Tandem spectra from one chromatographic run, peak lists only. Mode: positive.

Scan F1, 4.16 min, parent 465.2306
[433.1579, 5];[435.2668, 5];[447.1692, 15];[465.2260, 1000]

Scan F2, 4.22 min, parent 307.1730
[185.1360, 1000];[186.1394, 84];[307.1725, 746]

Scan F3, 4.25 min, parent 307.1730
[185.1359, 1000];[186.1393, 77];[307.1723, 792]

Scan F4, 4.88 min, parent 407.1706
[70.0133, 19];[78.9724, 18];[85.0277, 17];[110.8526, 19];[112.8808, 17]
[121.1011, 19];[137.9313, 20];[146.8531, 19];[159.1714, 20];[165.8811, 20]
[207.7601, 18];[216.1733, 37];[265.7776, 21];[305.1538, 26];[325.1442, 33]
[333.1434, 35];[333.1793, 19];[335.0861, 19];[343.1555, 25];[345.1317, 29]
[346.2283, 22];[347.1568, 47];[347.2311, 25];[361.1287, 30];[361.1710, 20]
[363.1413, 53];[371.2519, 21];[375.1105, 33];[375.1516, 47];[375.1942, 20]
[388.2087, 30];[389.1145, 49];[389.1612, 37];[389.2043, 60];[407.1757, 1000]

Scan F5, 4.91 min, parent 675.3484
[66.9272, 6];[75.0375, 43];[75.0419, 9];[176.1066, 288];[177.1102, 42]
[206.1167, 28];[234.1121, 34];[293.1513, 7];[601.3467, 258];[602.3501, 146]
[603.3546, 7];[675.3466, 1000]

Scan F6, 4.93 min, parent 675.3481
[75.0378, 49];[176.1066, 243];[177.1113, 25];[206.1169, 24];[216.1020, 7]
[234.1127, 24];[271.1298, 6];[293.1484, 6];[477.9424, 5];[601.3469, 242]
[602.3508, 82];[675.3472, 1000]

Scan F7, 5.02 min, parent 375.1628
[347.1304, 48];[375.1621, 1000]

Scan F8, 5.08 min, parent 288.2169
[99.0436, 14];[102.0546, 33];[116.0702, 115];[128.0813, 17];[130.0859, 49]
[176.0914, 83];[214.1797, 541];[228.1953, 369];[229.1431, 17];[270.2424, 55]
[279.0223, 12];[288.2182, 1000]

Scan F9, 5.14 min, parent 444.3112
[177.0542, 39];[178.0572, 19];[267.1701, 13];[268.1726, 11];[312.1553, 7]
[444.3120, 1000]

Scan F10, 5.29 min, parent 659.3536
[65.0382, 9];[176.1063, 268];[177.1101, 33];[206.1169, 36];[234.1119, 44]
[585.3507, 221];[586.3541, 129];[587.3563, 7];[659.3513, 1000]

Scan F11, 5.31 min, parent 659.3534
[65.0388, 10];[176.1065, 229];[177.1110, 25];[206.1172, 32];[234.1116, 31]
[235.1152, 7];[330.2357, 12];[585.3514, 220];[586.3559, 83];[659.3520, 1000]

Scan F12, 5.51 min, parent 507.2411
[479.2096, 15];[507.2382, 1000]

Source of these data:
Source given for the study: environmental samples
Acquired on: LTQ Orbitrap Elite
Study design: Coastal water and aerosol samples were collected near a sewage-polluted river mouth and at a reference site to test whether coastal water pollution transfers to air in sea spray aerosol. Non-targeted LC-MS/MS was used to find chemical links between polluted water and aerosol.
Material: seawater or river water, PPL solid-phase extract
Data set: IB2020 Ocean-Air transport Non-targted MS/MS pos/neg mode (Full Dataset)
